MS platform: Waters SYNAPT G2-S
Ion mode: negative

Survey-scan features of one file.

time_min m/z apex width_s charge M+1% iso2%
17.64 506.147 4.1e2 166 - - -
17.64 1060.982 3.7e2 29 - - -
17.69 1059.829 6.0e2 90 1 80 52
17.69 1048.980 5.7e2 18 - - -
17.69 121.029 4.9e2 236 - - -
17.69 367.358 3.7e2 122 - - -
17.69 144.923 3.3e2 148 - - -
17.69 695.547 3.2e2 20 - - -
17.69 336.227 2.9e2 67 - - -
17.74 239.128 4.5e2 373 - - -
17.74 162.019 4.0e2 224 - - -
17.74 315.253 3.7e2 347 - - -
17.74 441.202 3.2e2 223 - - -
17.74 1074.997 3.2e2 23 - - -
17.74 1064.973 3.2e2 29 - - -
17.79 137.024 1.7e3 293 - - -
17.79 1062.999 5.0e2 29 - - -
17.79 186.113 3.8e2 361 - - -
17.79 1016.955 3.4e2 15 - - -
17.79 309.206 3.2e2 285 - - -
17.84 311.185 5.2e2 43 - - -
17.84 180.114 4.4e2 87 - - -
17.84 736.477 2.8e2 26 - - -
17.92 1101.876 8.1e2 113 1 81 -
17.92 241.144 6.8e2 245 - - -
17.92 295.227 5.7e2 363 - - -
17.92 611.312 5.6e2 131 - - -
17.92 250.961 4.6e2 206 - - -
17.92 333.207 3.6e2 206 - - -
17.92 222.157 3.5e2 108 - - -
17.92 1077.012 3.4e2 32 - - -
17.92 503.320 3.1e2 137 - - -
17.97 791.489 5.2e2 81 - - -
17.97 1044.987 3.1e2 17 - - -
17.97 206.993 3.0e2 130 - - -
18.02 397.331 4.1e2 221 - - -
18.02 395.316 4.0e2 102 - - -
18.02 340.939 3.7e2 192 - - -
18.02 381.234 3.1e2 32 - - -
18.02 519.370 3.0e2 73 - - -
18.07 166.098 7.5e2 370 - - -
18.07 101.933 5.6e2 189 - - -
18.07 142.980 4.4e2 277 - - -
18.07 431.187 4.3e2 364 - - -
18.07 270.962 3.6e2 174 - - -
18.07 425.364 3.2e2 108 - - -
18.07 232.931 3.0e2 23 - - -
18.12 509.146 5.8e2 197 - - -
18.12 129.976 4.4e2 359 - - -
18.12 763.576 4.0e2 108 - - -
18.12 544.311 3.2e2 64 - - -
18.17 807.623 3.5e2 78 - - -
18.17 387.286 3.1e2 99 - - -
18.17 293.212 3.0e2 93 - - -
18.17 441.252 2.9e2 122 - - -
18.22 179.071 5.5e2 245 - - -
18.22 1103.880 4.4e2 130 - - -
18.22 311.222 4.1e2 367 - - -
18.22 275.165 3.2e2 152 - - -
18.27 219.175 5.9e2 274 - - -
18.27 507.147 4.3e2 203 - - -
18.27 353.141 4.2e2 318 - - -
18.27 255.064 3.5e2 55 - - -
18.27 269.175 3.2e2 49 - - -
18.27 285.134 2.8e2 76 - - -
18.33 134.894 1.4e3 227 1 16 -
18.33 353.200 8.3e2 370 - - -
18.33 269.212 5.7e2 309 - - -
18.33 227.128 5.0e2 294 - - -
18.33 441.300 4.3e2 303 - - -
18.33 295.181 4.2e2 277 - - -
18.33 273.961 3.8e2 159 - - -
18.33 411.321 3.2e2 78 - - -
18.33 505.146 3.2e2 168 - - -
18.33 263.130 2.8e2 61 - - -
18.40 231.931 8.9e2 238 - - -
18.40 104.953 4.5e2 277 - - -
18.40 479.373 4.0e2 180 - - -
18.40 222.840 3.2e2 61 - - -
18.40 222.159 3.1e2 32 - - -
18.40 195.026 2.9e2 38 - - -
18.45 139.007 3.1e3 358 - - -
18.45 333.134 6.2e2 283 - - -
18.45 380.271 3.9e2 206 - - -
18.50 307.156 6.6e2 367 - - -
18.50 351.219 4.5e2 385 - - -
18.50 274.960 3.5e2 194 - - -
18.50 215.037 3.1e2 168 - - -
18.56 266.150 1.3e3 422 - - -
18.56 207.139 7.8e2 367 - - -
18.56 327.254 3.6e2 64 - - -
18.56 508.146 3.6e2 200 - - -
18.61 219.102 6.5e2 229 - - -
18.61 229.089 5.5e2 324 - - -
18.61 337.238 4.8e2 90 - - -
18.61 329.933 3.4e2 102 - - -
18.61 471.330 3.2e2 64 - - -
18.61 100.926 3.1e2 99 - - -
18.61 209.082 2.8e2 61 - - -
18.66 171.048 3.5e2 139 - - -
18.66 298.887 3.2e2 95 - - -
18.66 180.859 3.1e2 119 - - -
18.66 265.951 3.0e2 84 - - -
18.66 282.252 2.9e2 41 - - -
18.66 265.180 2.9e2 32 - - -
18.71 170.833 3.0e2 32 - - -
18.76 242.176 1.4e3 364 1 23 -
18.76 788.973 5.6e2 216 - - -
18.76 296.890 5.5e2 113 - - -
18.76 267.144 4.7e2 159 - - -
18.76 200.858 3.9e2 218 - - -
18.76 323.188 3.4e2 81 - - -
18.76 298.155 3.0e2 58 - - -
18.76 171.102 2.9e2 90 - - -
18.81 215.165 3.5e2 156 - - -
18.81 477.324 2.8e2 44 - - -
18.89 157.900 3.1e2 35 - - -
18.94 415.069 4.5e2 96 - - -
18.94 267.159 3.9e2 43 - - -
18.99 640.624 4.1e2 47 - - -
19.04 397.225 5.5e2 405 1 42 -
19.04 212.910 4.6e2 165 - - -
19.04 788.981 4.4e2 15 - - -
19.04 474.285 3.1e2 105 - - -
19.09 180.990 5.2e2 165 - - -
19.09 230.899 3.2e2 152 - - -
19.09 681.531 2.9e2 58 - - -
19.09 251.016 2.8e2 49 - - -
19.14 170.944 6.6e2 229 - - -
19.14 466.307 6.4e2 82 - - -
19.14 724.504 5.6e2 232 - - -
19.14 950.672 5.2e2 171 1 41 -
19.14 228.902 4.9e2 159 - - -
19.14 202.030 4.2e2 303 - - -
19.14 140.899 2.9e2 37 - - -
19.19 146.898 3.6e2 171 - - -
19.19 425.257 3.0e2 78 - - -
19.19 228.162 3.0e2 18 - - -
19.19 411.322 2.8e2 21 - - -
19.24 204.940 2.1e3 98 - - -
19.24 160.892 1.4e3 116 - - -
19.24 159.893 1.3e3 156 - - -
19.24 156.894 1.2e3 124 - - -
19.24 187.941 1.1e3 311 - - -
19.24 102.957 1.0e3 213 - - -
19.24 200.939 9.6e2 46 - - -
19.24 164.894 8.5e2 84 - - -
19.24 223.133 3.8e2 61 - - -
19.24 249.032 3.4e2 96 - - -
19.24 292.947 3.0e2 29 - - -
19.29 201.941 1.5e3 75 - - -
19.29 238.931 1.4e3 191 - - -
19.29 306.918 1.3e3 104 - - -
19.29 202.939 1.3e3 90 - - -
19.29 198.941 1.3e3 110 - - -
19.29 206.942 1.1e3 64 - - -
19.29 203.940 8.8e2 84 - - -
19.29 161.893 7.9e2 142 - - -
19.29 374.906 7.4e2 142 - - -
19.29 442.893 7.2e2 32 - - -
19.29 578.867 5.6e2 20 - - -
19.29 367.905 4.8e2 20 - - -
19.29 128.928 4.3e2 312 - - -
19.29 646.855 3.5e2 40 - - -
19.29 353.142 3.4e2 46 - - -
19.29 356.160 3.2e2 41 - - -
19.37 248.959 9.3e3 20 1 6 -
19.37 316.947 5.4e3 20 1 6 -
19.37 180.973 3.9e3 20 - - -
19.37 384.934 2.5e3 20 - - -
19.37 452.921 1.6e3 20 - - -
19.37 520.909 1.3e3 20 - - -
19.37 536.883 8.2e2 17 - - -
19.37 588.897 7.9e2 17 - - -
19.37 240.928 5.5e2 93 - - -
19.37 604.870 5.4e2 17 - - -
19.37 308.916 5.4e2 58 - - -
19.37 400.908 5.3e2 17 - - -
19.37 510.880 5.2e2 58 - - -
19.37 360.973 3.4e2 312 - - -
19.37 656.885 3.2e2 26 - - -
19.37 333.937 3.0e2 14 - - -
19.42 112.985 8.4e3 267 1 4 10
19.42 242.943 1.8e3 23 - - -
19.42 310.930 8.5e2 20 - - -
19.42 157.012 7.9e2 26 - - -
19.42 226.966 7.8e2 17 - - -
19.42 378.918 6.9e2 26 - - -
19.42 468.896 6.4e2 17 - - -
19.42 292.986 5.6e2 23 - - -
19.42 446.904 4.8e2 14 - - -
19.42 332.920 4.7e2 20 - - -
19.42 264.934 4.6e2 17 - - -
19.42 514.890 3.5e2 12 - - -
19.47 129.041 2.9e2 21 - - -
19.52 130.983 6.2e2 15 - - -
19.52 186.929 5.3e2 26 - - -
19.52 254.916 3.4e2 18 - - -
19.57 173.030 5.3e2 24 - - -
19.62 272.090 2.9e2 35 - - -
